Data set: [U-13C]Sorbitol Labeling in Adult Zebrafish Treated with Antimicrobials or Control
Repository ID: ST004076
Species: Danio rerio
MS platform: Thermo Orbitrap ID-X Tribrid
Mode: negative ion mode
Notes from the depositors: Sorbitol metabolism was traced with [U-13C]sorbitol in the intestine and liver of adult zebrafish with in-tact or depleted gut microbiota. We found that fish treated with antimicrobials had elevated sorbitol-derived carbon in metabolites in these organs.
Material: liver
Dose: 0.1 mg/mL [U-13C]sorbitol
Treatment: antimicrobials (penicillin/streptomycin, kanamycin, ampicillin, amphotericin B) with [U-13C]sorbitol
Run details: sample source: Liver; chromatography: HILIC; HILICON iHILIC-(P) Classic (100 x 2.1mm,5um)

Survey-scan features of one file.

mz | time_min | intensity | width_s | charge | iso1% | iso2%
117.055 | 6.91 | 2.7e3 | 65 | - | - | -
174.992 | 6.92 | 3.2e3 | 51 | - | - | -
173.423 | 6.94 | 3.1e3 | 16 | - | - | -
156.991 | 6.95 | 2.2e4 | 27 | - | - | -
114.936 | 6.95 | 1.8e4 | 13 | - | - | -
114.019 | 6.95 | 3.2e3 | 50 | - | - | -
120.038 | 6.96 | 2.6e4 | 8 | - | - | -
112.052 | 6.96 | 1.3e4 | 5 | - | - | -
147.030 | 6.96 | 4.2e3 | 5 | - | - | -
156.998 | 6.97 | 3.8e3 | 10 | - | - | -
98.025 | 6.97 | 2.4e3 | 8 | - | - | -
127.051 | 7.01 | 1.0e4 | 7 | - | - | -
94.925 | 7.01 | 3.8e3 | 4 | - | - | -
156.998 | 7.03 | 3.0e3 | 6 | - | - | -
119.947 | 7.04 | 3.7e4 | 14 | - | - | -
73.030 | 7.04 | 3.1e4 | 2 | - | - | -
98.967 | 7.04 | 4.4e3 | 11 | - | - | -
103.003 | 7.04 | 4.2e3 | 27 | - | - | -
99.009 | 7.05 | 2.5e3 | 7 | - | - | -
87.045 | 7.07 | 8.2e3 | 20 | - | - | -
101.061 | 7.07 | 4.1e3 | 10 | - | - | -
195.812 | 7.07 | 3.0e3 | 7 | - | - | -
119.032 | 7.07 | 2.6e3 | 5 | - | - | -
161.045 | 7.08 | 1.7e4 | 3 | - | - | -
89.026 | 7.09 | 4.0e3 | 5 | - | - | -
136.863 | 7.09 | 3.4e3 | 4 | - | - | -
141.013 | 7.09 | 2.7e3 | 2 | - | - | -
143.035 | 7.11 | 2.5e4 | 4 | - | - | -
121.944 | 7.11 | 7.4e3 | 35 | - | - | -
270.103 | 7.13 | 4.2e3 | 4 | - | - | -
181.070 | 7.14 | 3.5e3 | 9 | - | - | -
116.973 | 7.14 | 2.9e3 | 7 | - | - | -
71.014 | 7.15 | 1.6e4 | 9 | - | - | -
215.026 | 7.15 | 6.1e3 | 4 | - | - | -
201.027 | 7.15 | 3.4e3 | 4 | - | - | -
181.060 | 7.15 | 2.5e3 | 8 | - | - | -
216.036 | 7.16 | 3.4e4 | 9 | 1 | 7 | 4
119.037 | 7.16 | 1.8e4 | 20 | - | - | -
215.039 | 7.16 | 8.1e3 | 8 | - | - | -
215.037 | 7.16 | 6.3e3 | 16 | - | - | -
89.026 | 7.16 | 5.3e3 | 10 | - | - | -
179.060 | 7.16 | 3.6e3 | 11 | - | - | -
215.042 | 7.16 | 3.4e3 | 3 | - | - | -
103.004 | 7.16 | 2.7e3 | 14 | - | - | -
161.046 | 7.17 | 4.3e4 | 8 | 1 | 4 | 2
215.039 | 7.17 | 6.8e3 | 11 | - | - | -
179.059 | 7.17 | 4.4e3 | 15 | - | - | -
179.061 | 7.17 | 4.0e3 | 10 | - | - | -
114.936 | 7.18 | 2.8e4 | 22 | - | - | -
127.897 | 7.18 | 1.0e4 | 55 | - | - | -
136.863 | 7.18 | 4.3e3 | 4 | - | - | -
152.883 | 7.18 | 3.5e3 | 47 | - | - | -
116.929 | 7.18 | 2.7e3 | 10 | - | - | -
177.905 | 7.19 | 3.0e3 | 21 | - | - | -
243.057 | 7.19 | 2.4e3 | 7 | - | - | -
215.027 | 7.20 | 4.8e3 | 5 | - | - | -
240.080 | 7.20 | 3.7e3 | 13 | - | - | -
173.424 | 7.20 | 2.9e3 | 10 | - | - | -
136.863 | 7.21 | 4.7e3 | 4 | - | - | -
214.065 | 7.21 | 3.8e3 | 10 | - | - | -
99.020 | 7.21 | 2.5e3 | 8 | - | - | -
123.904 | 7.22 | 2.6e3 | 10 | - | - | -
113.989 | 7.22 | 2.3e3 | 9 | - | - | -
116.934 | 7.23 | 7.5e3 | 31 | - | - | -
117.020 | 7.23 | 6.4e3 | 5 | - | - | -
243.011 | 7.23 | 3.9e3 | 11 | - | - | -
150.886 | 7.23 | 3.6e3 | 36 | - | - | -
195.812 | 7.24 | 3.5e3 | 5 | - | - | -
116.973 | 7.24 | 3.1e3 | 4 | - | - | -
156.998 | 7.24 | 2.7e3 | 13 | - | - | -
105.019 | 7.25 | 2.7e3 | 4 | - | - | -
111.020 | 7.26 | 2.5e3 | 3 | - | - | -
121.032 | 7.27 | 3.5e3 | 5 | - | - | -
136.892 | 7.28 | 2.0e4 | 18 | - | - | -
116.935 | 7.28 | 3.5e3 | 2 | - | - | -
134.865 | 7.29 | 1.1e4 | 8 | - | - | -
127.015 | 7.29 | 3.5e3 | 5 | - | - | -
83.026 | 7.29 | 3.0e3 | 4 | - | - | -
136.863 | 7.30 | 5.6e3 | 10 | - | - | -
88.040 | 7.32 | 4.6e4 | 7 | 1 | 2 | -
82.041 | 7.32 | 2.8e3 | 5 | - | - | -
218.035 | 7.32 | 2.7e3 | 7 | - | - | -
132.868 | 7.33 | 2.4e4 | 55 | - | - | -
134.866 | 7.33 | 1.2e4 | 37 | - | - | -
101.061 | 7.33 | 3.6e3 | 6 | - | - | -
87.045 | 7.33 | 2.7e3 | 8 | - | - | -
218.006 | 7.34 | 2.9e3 | 6 | - | - | -
73.030 | 7.36 | 2.9e4 | 8 | - | - | -
256.238 | 7.38 | 2.5e3 | 5 | - | - | -
169.834 | 7.39 | 3.5e3 | 4 | - | - | -
106.041 | 7.39 | 3.1e3 | 15 | - | - | -
87.004 | 7.40 | 2.9e3 | 13 | - | - | -
116.973 | 7.41 | 5.4e3 | 10 | - | - | -
243.056 | 7.41 | 2.5e3 | 4 | - | - | -
109.041 | 7.42 | 2.7e3 | 11 | - | - | -
120.038 | 7.43 | 2.2e4 | 9 | - | - | -
170.833 | 7.43 | 4.3e3 | 38 | - | - | -
119.037 | 7.44 | 1.6e4 | 15 | - | - | -
82.041 | 7.44 | 2.5e3 | 6 | - | - | -
156.998 | 7.45 | 3.5e3 | 5 | - | - | -
168.836 | 7.46 | 3.5e3 | 19 | - | - | -
120.039 | 7.47 | 1.5e4 | 4 | - | - | -
136.863 | 7.49 | 4.2e3 | 5 | - | - | -
111.020 | 7.49 | 3.2e3 | 13 | - | - | -
329.153 | 7.49 | 3.1e3 | 13 | 1 | 25 | -
215.027 | 7.49 | 2.6e3 | 8 | - | - | -
211.946 | 7.49 | 2.5e3 | 27 | - | - | -
171.832 | 7.50 | 5.0e3 | 10 | - | - | -
156.998 | 7.50 | 3.4e3 | 5 | - | - | -
210.949 | 7.52 | 2.5e3 | 15 | - | - | -
135.895 | 7.53 | 8.9e3 | 22 | - | - | -
182.930 | 7.53 | 7.1e3 | 20 | - | - | -
115.041 | 7.53 | 3.0e3 | 7 | - | - | -
118.001 | 7.53 | 2.4e3 | 19 | - | - | -
136.892 | 7.54 | 3.5e4 | 27 | - | - | -
149.045 | 7.54 | 8.9e3 | 12 | - | - | -
187.062 | 7.54 | 4.7e3 | 9 | - | - | -
132.900 | 7.54 | 4.1e3 | 15 | - | - | -
192.958 | 7.54 | 2.6e3 | 22 | - | - | -
141.020 | 7.55 | 1.2e4 | 44 | - | - | -
228.993 | 7.55 | 5.7e3 | 28 | - | - | -
155.005 | 7.55 | 2.6e3 | 18 | - | - | -
137.892 | 7.55 | 2.6e3 | 27 | - | - | -
172.831 | 7.55 | 2.4e3 | 12 | - | - | -
94.925 | 7.56 | 4.3e4 | 41 | - | - | -
125.900 | 7.56 | 3.7e4 | 4 | - | - | -
186.088 | 7.56 | 3.3e3 | 11 | - | - | -
96.922 | 7.56 | 2.8e3 | 29 | - | - | -
157.908 | 7.56 | 2.7e3 | 24 | - | - | -
123.904 | 7.56 | 2.5e3 | 8 | - | - | -
155.005 | 7.56 | 2.4e3 | 6 | - | - | -
96.971 | 7.56 | 2.4e3 | 8 | - | - | -
130.957 | 7.57 | 4.6e3 | 22 | - | - | -
146.867 | 7.57 | 3.9e3 | 15 | - | - | -
144.869 | 7.57 | 2.6e3 | 31 | - | - | -
197.808 | 7.58 | 2.0e4 | 23 | - | - | -
169.834 | 7.58 | 8.3e3 | 21 | - | - | -
173.009 | 7.58 | 4.9e3 | 11 | - | - | -
143.071 | 7.58 | 4.6e3 | 29 | - | - | -
199.806 | 7.58 | 4.5e3 | 5 | - | - | -
116.004 | 7.58 | 3.7e3 | 10 | - | - | -
248.975 | 7.58 | 3.7e3 | 7 | - | - | -
228.995 | 7.58 | 3.3e3 | 7 | - | - | -
199.035 | 7.58 | 2.9e3 | 8 | - | - | -
99.009 | 7.58 | 2.7e3 | 19 | - | - | -
167.836 | 7.59 | 9.8e3 | 22 | - | - | -
187.061 | 7.59 | 8.3e3 | 10 | - | - | -
112.052 | 7.59 | 8.1e3 | 4 | - | - | -
215.026 | 7.59 | 4.7e3 | 7 | - | - | -
99.020 | 7.59 | 3.4e3 | 11 | - | - | -
164.836 | 7.59 | 2.6e3 | 11 | - | - | -
199.805 | 7.60 | 8.8e3 | 20 | - | - | -
136.863 | 7.60 | 4.6e3 | 11 | - | - | -
162.840 | 7.60 | 4.2e3 | 6 | - | - | -
182.931 | 7.60 | 3.2e3 | 5 | - | - | -
98.967 | 7.61 | 1.9e4 | 21 | - | - | -
217.024 | 7.61 | 2.3e3 | 5 | - | - | -
179.059 | 7.62 | 4.7e3 | 11 | - | - | -
87.004 | 7.62 | 2.7e3 | 4 | - | - | -
70.946 | 7.62 | 2.5e3 | 11 | - | - | -
156.998 | 7.63 | 3.0e3 | 13 | - | - | -
113.025 | 7.64 | 5.2e4 | 4 | - | - | -
143.035 | 7.64 | 4.9e4 | 10 | - | - | -
195.811 | 7.64 | 1.4e4 | 20 | - | - | -
85.029 | 7.64 | 3.9e3 | 14 | - | - | -
116.973 | 7.64 | 3.7e3 | 2 | - | - | -
201.027 | 7.64 | 3.2e3 | 7 | - | - | -
155.865 | 7.64 | 3.2e3 | 12 | - | - | -
246.057 | 7.64 | 2.8e3 | 32 | - | - | -
155.911 | 7.65 | 2.7e3 | 16 | - | - | -
71.014 | 7.66 | 3.0e4 | 8 | - | - | -
184.927 | 7.66 | 3.3e3 | 19 | - | - | -
127.016 | 7.67 | 2.7e3 | 5 | - | - | -
116.972 | 7.68 | 9.2e3 | 22 | - | - | -
169.835 | 7.68 | 7.2e3 | 9 | - | - | -
171.832 | 7.68 | 5.1e3 | 15 | - | - | -
240.082 | 7.68 | 4.1e3 | 8 | - | - | -
88.004 | 7.68 | 2.5e3 | 5 | - | - | -
118.969 | 7.68 | 2.4e3 | 21 | - | - | -
215.040 | 7.69 | 6.0e3 | 7 | - | - | -
153.868 | 7.69 | 4.6e3 | 16 | - | - | -
179.061 | 7.69 | 4.2e3 | 8 | - | - | -
215.042 | 7.69 | 4.0e3 | 8 | - | - | -
217.038 | 7.69 | 3.7e3 | 8 | - | - | -
162.839 | 7.70 | 7.0e3 | 28 | - | - | -
209.949 | 7.71 | 1.9e4 | 8 | 1 | 17 | -
160.842 | 7.71 | 9.9e3 | 27 | - | - | -
116.935 | 7.71 | 5.0e3 | 4 | - | - | -
99.008 | 7.72 | 2.9e3 | 7 | - | - | -
162.982 | 7.73 | 4.0e4 | 10 | 1 | 3 | -
226.996 | 7.73 | 1.9e4 | 30 | - | - | -
136.863 | 7.74 | 5.3e3 | 6 | - | - | -
228.995 | 7.76 | 3.1e3 | 7 | - | - | -
116.929 | 7.76 | 2.8e3 | 5 | - | - | -
173.423 | 7.77 | 3.0e3 | 13 | - | - | -
114.936 | 7.78 | 2.5e4 | 7 | - | - | -
94.981 | 7.78 | 1.5e4 | 3 | - | - | -
151.043 | 7.78 | 2.9e3 | 6 | - | - | -
208.934 | 7.78 | 2.8e3 | 6 | - | - | -
202.026 | 7.78 | 2.6e3 | 4 | - | - | -
218.006 | 7.78 | 2.4e3 | 7 | - | - | -
119.947 | 7.79 | 3.6e4 | 7 | - | - | -
73.030 | 7.80 | 3.3e4 | 33 | - | - | -
136.863 | 7.80 | 3.9e3 | 4 | - | - | -
89.026 | 7.80 | 3.3e3 | 19 | - | - | -
116.973 | 7.80 | 3.1e3 | 3 | - | - | -
114.019 | 7.80 | 2.5e3 | 19 | - | - | -
116.072 | 7.81 | 1.0e4 | 56 | - | - | -
121.944 | 7.81 | 7.5e3 | 7 | - | - | -
235.953 | 7.81 | 2.4e3 | 7 | - | - | -
174.957 | 7.82 | 2.6e4 | 54 | - | - | -
87.003 | 7.82 | 4.5e3 | 15 | - | - | -
127.001 | 7.82 | 2.5e3 | 18 | - | - | -
162.982 | 7.83 | 4.2e4 | 36 | - | - | -
254.015 | 7.83 | 7.5e3 | 10 | - | - | -
223.020 | 7.83 | 2.4e3 | 12 | - | - | -
98.972 | 7.84 | 3.9e3 | 6 | - | - | -
156.998 | 7.84 | 3.7e3 | 11 | - | - | -
121.031 | 7.85 | 4.8e3 | 10 | - | - | -
96.976 | 7.85 | 3.4e3 | 8 | - | - | -
95.025 | 7.85 | 2.6e3 | 7 | - | - | -
120.038 | 7.86 | 2.2e4 | 13 | 1 | 7 | -
118.993 | 7.86 | 1.4e4 | 42 | - | - | -
151.043 | 7.86 | 3.8e3 | 5 | - | - | -
101.061 | 7.87 | 3.2e3 | 4 | - | - | -
126.031 | 7.87 | 2.6e3 | 8 | - | - | -
188.021 | 7.88 | 7.1e3 | 13 | - | - | -
177.040 | 7.89 | 2.4e3 | 33 | - | - | -
100.004 | 7.90 | 2.6e3 | 23 | - | - | -
135.030 | 7.92 | 1.3e4 | 4 | - | - | -
131.059 | 7.92 | 3.9e3 | 5 | - | - | -
112.987 | 7.93 | 6.9e3 | 21 | - | - | -
76.970 | 7.93 | 3.0e3 | 15 | - | - | -
112.052 | 7.94 | 1.8e4 | 16 | - | - | -
297.108 | 7.94 | 4.0e3 | 10 | - | - | -
243.098 | 7.94 | 3.6e3 | 8 | - | - | -
212.065 | 7.95 | 1.2e4 | 11 | - | - | -
261.131 | 7.95 | 8.7e3 | 7 | - | - | -
166.039 | 7.95 | 5.3e3 | 10 | - | - | -
161.046 | 7.95 | 3.2e3 | 5 | - | - | -
135.030 | 7.96 | 1.9e4 | 4 | - | - | -
283.114 | 7.96 | 9.3e3 | 11 | - | - | -
392.201 | 7.96 | 2.6e3 | 8 | - | - | -
121.032 | 7.98 | 3.3e3 | 8 | - | - | -
131.059 | 7.98 | 2.5e3 | 4 | - | - | -
130.051 | 8.00 | 4.0e3 | 4 | - | - | -
155.004 | 8.00 | 3.1e3 | 5 | - | - | -
98.025 | 8.00 | 2.6e3 | 10 | - | - | -
147.030 | 8.01 | 1.0e4 | 34 | 1 | 8 | -
111.020 | 8.01 | 2.4e3 | 5 | - | - | -
215.039 | 8.02 | 5.1e3 | 13 | - | - | -
116.935 | 8.02 | 3.6e3 | 2 | - | - | -
127.015 | 8.02 | 2.3e3 | 2 | - | - | -
165.040 | 8.03 | 3.5e3 | 8 | - | - | -
152.044 | 8.04 | 4.1e3 | 15 | - | - | -
99.006 | 8.05 | 3.6e3 | 24 | - | - | -
120.038 | 8.06 | 2.1e4 | 19 | - | - | -
78.959 | 8.06 | 3.4e3 | 5 | - | - | -
136.863 | 8.06 | 3.0e3 | 4 | - | - | -
87.004 | 8.06 | 2.3e3 | 7 | - | - | -
119.037 | 8.07 | 1.1e4 | 10 | - | - | -
98.972 | 8.07 | 5.0e3 | 9 | - | - | -
116.036 | 8.07 | 2.6e3 | 8 | - | - | -
115.076 | 8.07 | 2.4e3 | 14 | - | - | -
94.981 | 8.08 | 4.2e4 | 7 | - | - | -
119.947 | 8.08 | 6.1e3 | 14 | - | - | -
102.056 | 8.08 | 2.9e3 | 4 | - | - | -
116.035 | 8.08 | 2.8e3 | 66 | - | - | -
161.046 | 8.08 | 2.8e3 | 2 | - | - | -
212.067 | 8.08 | 2.5e3 | 2 | - | - | -
235.953 | 8.09 | 2.3e3 | 7 | - | - | -
99.009 | 8.10 | 8.3e3 | 6 | - | - | -
159.066 | 8.10 | 2.6e3 | 10 | - | - | -
135.030 | 8.11 | 3.6e4 | 11 | - | - | -
73.030 | 8.12 | 2.5e4 | 4 | 1 | 3 | -
113.025 | 8.12 | 3.0e3 | 5 | - | - | -
173.082 | 8.12 | 2.7e3 | 22 | - | - | -
75.009 | 8.13 | 1.1e4 | 23 | - | - | -
96.976 | 8.14 | 3.7e3 | 20 | - | - | -
242.080 | 8.14 | 3.4e3 | 8 | - | - | -
87.004 | 8.15 | 2.5e3 | 2 | - | - | -
203.030 | 8.15 | 2.4e3 | 12 | - | - | -
316.117 | 8.16 | 1.9e4 | 8 | 1 | 10 | -
256.238 | 8.17 | 2.4e3 | 4 | - | - | -
74.025 | 8.18 | 4.3e4 | 7 | - | - | -
200.054 | 8.18 | 4.4e3 | 10 | - | - | -
203.028 | 8.18 | 4.2e3 | 10 | - | - | -
156.946 | 8.18 | 2.9e3 | 43 | - | - | -
114.936 | 8.19 | 2.9e4 | 15 | - | - | -
116.934 | 8.19 | 9.2e3 | 19 | - | - | -
82.041 | 8.19 | 2.9e3 | 4 | - | - | -
119.037 | 8.20 | 1.1e4 | 14 | - | - | -
203.051 | 8.20 | 5.1e3 | 8 | - | - | -
248.975 | 8.21 | 3.3e3 | 6 | - | - | -
116.929 | 8.21 | 3.0e3 | 9 | - | - | -
109.041 | 8.21 | 2.6e3 | 23 | - | - | -
174.957 | 8.22 | 3.4e4 | 21 | - | - | -
147.946 | 8.22 | 8.6e3 | 27 | - | - | -
129.019 | 8.22 | 4.3e3 | 11 | - | - | -
149.945 | 8.22 | 4.1e3 | 28 | - | - | -
136.863 | 8.22 | 3.3e3 | 10 | - | - | -
185.045 | 8.22 | 2.4e3 | 15 | - | - | -
112.999 | 8.23 | 8.2e3 | 31 | - | - | -
205.060 | 8.23 | 5.7e3 | 15 | - | - | -
288.034 | 8.25 | 1.7e4 | 11 | - | - | -
203.051 | 8.25 | 6.8e3 | 7 | - | - | -
285.059 | 8.25 | 6.0e3 | 7 | 1 | 8 | -
261.014 | 8.25 | 2.9e3 | 10 | - | - | -
317.049 | 8.25 | 2.7e3 | 12 | - | - | -
267.055 | 8.26 | 2.9e3 | 12 | - | - | -
168.025 | 8.26 | 2.7e3 | 2 | - | - | -
124.007 | 8.27 | 1.8e4 | 2 | - | - | -
96.970 | 8.27 | 5.7e3 | 5 | - | - | -
243.011 | 8.28 | 5.4e3 | 15 | - | - | -
156.998 | 8.28 | 3.8e3 | 19 | - | - | -
155.035 | 8.28 | 2.5e3 | 15 | - | - | -
108.012 | 8.29 | 1.1e4 | 7 | - | - | -
99.009 | 8.30 | 4.7e4 | 8 | - | - | -
266.052 | 8.30 | 3.5e4 | 12 | - | - | -
185.009 | 8.30 | 6.3e3 | 10 | - | - | -
335.049 | 8.30 | 3.7e3 | 6 | - | - | -
145.050 | 8.30 | 3.5e3 | 22 | - | - | -
249.044 | 8.30 | 3.3e3 | 8 | - | - | -
298.042 | 8.30 | 2.9e3 | 10 | - | - | -
102.056 | 8.30 | 2.8e3 | 8 | - | - | -
173.424 | 8.30 | 2.5e3 | 3 | - | - | -
171.030 | 8.31 | 9.6e3 | 15 | - | - | -
230.016 | 8.31 | 6.4e3 | 10 | - | - | -
208.985 | 8.31 | 6.1e3 | 4 | - | - | -
232.046 | 8.31 | 3.7e3 | 10 | - | - | -
280.031 | 8.31 | 3.1e3 | 9 | - | - | -
129.056 | 8.31 | 3.1e3 | 4 | - | - | -
201.027 | 8.31 | 3.1e3 | 6 | - | - | -
181.966 | 8.31 | 2.5e3 | 4 | - | - | -
350.053 | 8.32 | 3.0e3 | 5 | - | - | -
248.041 | 8.33 | 4.1e4 | 9 | - | - | -
121.031 | 8.33 | 3.3e3 | 5 | - | - | -
127.040 | 8.33 | 2.9e3 | 11 | - | - | -
415.106 | 8.33 | 2.6e3 | 5 | - | - | -
270.104 | 8.33 | 2.5e3 | 5 | - | - | -
120.039 | 8.34 | 1.0e4 | 4 | - | - | -
292.036 | 8.34 | 3.7e3 | 4 | - | - | -
173.423 | 8.34 | 3.1e3 | 14 | - | - | -
328.071 | 8.35 | 4.5e3 | 5 | - | - | -
124.040 | 8.35 | 2.8e3 | 24 | - | - | -
113.000 | 8.36 | 3.4e3 | 8 | - | - | -
124.003 | 8.37 | 1.0e4 | 5 | - | - | -
124.051 | 8.37 | 2.8e3 | 7 | - | - | -
123.963 | 8.38 | 5.2e3 | 3 | - | - | -
123.995 | 8.38 | 4.4e3 | 13 | - | - | -
144.067 | 8.38 | 2.6e3 | 7 | - | - | -
123.949 | 8.39 | 4.2e3 | 9 | - | - | -
114.937 | 8.40 | 7.0e3 | 2 | - | - | -
162.984 | 8.40 | 7.0e3 | 9 | - | - | -
81.953 | 8.40 | 4.0e3 | 12 | - | - | -
124.057 | 8.40 | 3.4e3 | 8 | - | - | -
124.019 | 8.40 | 3.0e3 | 12 | - | - | -
124.065 | 8.40 | 2.9e3 | 8 | - | - | -
125.007 | 8.41 | 3.4e4 | 4 | - | - | -
123.964 | 8.41 | 6.7e3 | 4 | - | - | -
123.957 | 8.41 | 4.0e3 | 6 | - | - | -
150.023 | 8.41 | 3.8e3 | 11 | - | - | -
83.026 | 8.41 | 2.9e3 | 5 | - | - | -
248.975 | 8.41 | 2.6e3 | 8 | - | - | -
124.017 | 8.42 | 5.5e3 | 10 | - | - | -
124.001 | 8.42 | 4.9e3 | 5 | - | - | -
124.066 | 8.42 | 3.7e3 | 5 | - | - | -
68.996 | 8.42 | 3.6e3 | 4 | - | - | -
123.960 | 8.42 | 2.6e3 | 5 | - | - | -
73.030 | 8.43 | 3.5e3 | 8 | - | - | -
106.981 | 8.43 | 3.1e3 | 7 | - | - | -
499.053 | 8.45 | 1.1e4 | 8 | 1 | 13 | 22
206.012 | 8.46 | 6.2e3 | 17 | - | - | -
150.024 | 8.47 | 2.3e3 | 9 | - | - | -
250.028 | 8.48 | 6.3e3 | 5 | - | - | -
249.031 | 8.48 | 3.6e3 | 9 | - | - | -
250.021 | 8.48 | 3.5e3 | 7 | - | - | -
125.007 | 8.49 | 3.7e4 | 6 | - | - | -
127.006 | 8.49 | 5.2e3 | 11 | - | - | -
106.981 | 8.50 | 3.4e3 | 5 | - | - | -
112.052 | 8.50 | 3.0e3 | 5 | - | - | -
88.041 | 8.51 | 2.6e3 | 5 | - | - | -
81.954 | 8.51 | 2.4e3 | 7 | - | - | -
124.012 | 8.52 | 2.6e4 | 10 | - | - | -
120.038 | 8.52 | 4.9e3 | 4 | - | - | -
87.009 | 8.52 | 2.8e3 | 7 | - | - | -
245.043 | 8.52 | 2.3e3 | 5 | - | - | -
124.004 | 8.53 | 2.6e4 | 7 | - | - | -
206.010 | 8.54 | 1.1e4 | 21 | - | - | -
96.970 | 8.54 | 3.1e3 | 4 | - | - | -
94.981 | 8.55 | 9.5e3 | 3 | - | - | -
99.009 | 8.55 | 3.4e3 | 19 | - | - | -
173.424 | 8.56 | 3.2e3 | 8 | - | - | -
128.010 | 8.56 | 3.1e3 | 9 | - | - | -
187.003 | 8.56 | 2.8e3 | 11 | - | - | -
99.009 | 8.56 | 2.4e3 | 4 | - | - | -
116.935 | 8.57 | 3.5e3 | 11 | - | - | -
256.238 | 8.57 | 2.6e3 | 2 | - | - | -
120.038 | 8.59 | 1.7e4 | 5 | - | - | -
115.040 | 8.59 | 3.9e3 | 8 | - | - | -
